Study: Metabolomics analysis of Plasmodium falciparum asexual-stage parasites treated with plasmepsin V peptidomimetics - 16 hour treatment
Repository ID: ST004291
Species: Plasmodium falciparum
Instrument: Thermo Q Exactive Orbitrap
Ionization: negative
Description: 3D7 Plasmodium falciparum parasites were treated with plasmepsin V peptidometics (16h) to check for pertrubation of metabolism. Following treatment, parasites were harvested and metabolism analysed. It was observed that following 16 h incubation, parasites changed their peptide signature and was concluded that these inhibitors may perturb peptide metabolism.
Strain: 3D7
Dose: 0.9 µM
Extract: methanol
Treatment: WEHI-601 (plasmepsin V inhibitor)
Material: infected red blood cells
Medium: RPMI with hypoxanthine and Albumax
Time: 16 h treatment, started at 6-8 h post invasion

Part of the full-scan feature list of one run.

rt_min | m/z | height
4.54 | 401.370 | 9.2e4
4.55 | 405.264 | 1.2e5
4.55 | 222.077 | 8.7e4
4.55 | 295.406 | 7.5e4
4.57 | 228.160 | 2.4e5
4.57 | 243.171 | 1.3e5
4.57 | 524.243 | 7.2e4
4.58 | 145.087 | 1.9e5
4.58 | 224.057 | 1.7e5
4.58 | 213.114 | 1.6e5
4.58 | 260.591 | 1.3e5
4.58 | 214.181 | 7.2e4
4.60 | 783.464 | 1.2e5
4.60 | 667.925 | 1.1e5
4.60 | 210.041 | 1.1e5
4.62 | 271.109 | 1.7e5
4.62 | 120.046 | 1.7e5
4.62 | 175.098 | 1.3e5
4.62 | 194.082 | 1.2e5
4.62 | 228.908 | 1.1e5
4.62 | 845.466 | 9.3e4
4.63 | 136.040 | 3.5e5
4.63 | 699.481 | 3.2e5
4.63 | 761.483 | 3.2e5
4.63 | 196.062 | 3.0e5
4.63 | 241.145 | 2.9e5
4.63 | 129.056 | 2.7e5
4.63 | 211.074 | 2.5e5
4.63 | 193.051 | 2.4e5
4.63 | 154.087 | 2.0e5
4.63 | 238.578 | 1.5e5
4.63 | 246.593 | 1.2e5
4.63 | 203.093 | 1.1e5
4.63 | 763.505 | 7.0e4
4.63 | 183.103 | 6.3e4
4.63 | 309.172 | 5.5e4
4.65 | 229.156 | 3.3e5
4.65 | 173.082 | 3.1e5
4.65 | 101.061 | 2.6e5
4.65 | 112.986 | 2.5e5
